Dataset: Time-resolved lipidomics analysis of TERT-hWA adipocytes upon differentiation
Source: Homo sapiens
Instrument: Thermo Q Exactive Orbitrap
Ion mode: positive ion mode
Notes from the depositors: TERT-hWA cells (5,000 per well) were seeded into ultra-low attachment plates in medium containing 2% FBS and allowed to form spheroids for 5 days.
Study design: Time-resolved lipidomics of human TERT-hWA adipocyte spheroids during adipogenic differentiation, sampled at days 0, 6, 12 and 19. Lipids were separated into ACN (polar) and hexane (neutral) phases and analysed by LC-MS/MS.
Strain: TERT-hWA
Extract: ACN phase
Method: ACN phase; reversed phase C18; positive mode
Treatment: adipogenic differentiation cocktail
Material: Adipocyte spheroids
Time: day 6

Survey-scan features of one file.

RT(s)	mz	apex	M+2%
2039	316.003	1.1e4	-
2039	636.705	1.0e4	-
2039	399.928	8.1e3	-
2042	638.703	1.2e4	-
2042	307.247	1.0e4	-
2042	356.244	9.4e3	-
2042	354.936	9.4e3	-
2042	310.238	8.9e3	-
2044	265.144	1.1e4	-
2044	260.002	1.1e4	-
2044	438.380	8.5e3	-
2047	282.229	1.1e4	-
2047	369.312	1.0e4	-
2047	325.897	9.0e3	-
2047	376.270	8.4e3	-
2050	296.875	1.1e4	-
2050	702.744	1.0e4	-
2053	342.963	1.2e4	-
2053	618.773	8.6e3	-
2055	433.820	1.2e4	-
2055	408.851	1.1e4	-
2055	282.171	1.1e4	-
2055	290.285	9.7e3	-
2055	636.703	9.4e3	-
2061	347.966	1.2e4	-
2064	326.233	1.2e4	-
2064	578.690	1.1e4	-
2064	258.908	9.2e3	-
2064	380.265	8.8e3	-
2064	302.900	8.6e3	-
2066	452.845	1.0e4	-
2066	409.849	9.5e3	-
2066	271.191	9.0e3	-
2069	337.315	1.2e4	-
2069	282.208	9.0e3	-
2072	526.729	1.2e4	-
2072	698.733	9.4e3	-
2072	271.154	8.0e3	-
2075	265.180	9.8e3	-
2075	516.699	9.6e3	-
2077	304.300	1.0e4	-
2080	256.088	1.0e4	-
2083	386.254	1.1e4	-
2083	338.218	9.8e3	-
2086	276.145	1.0e4	-
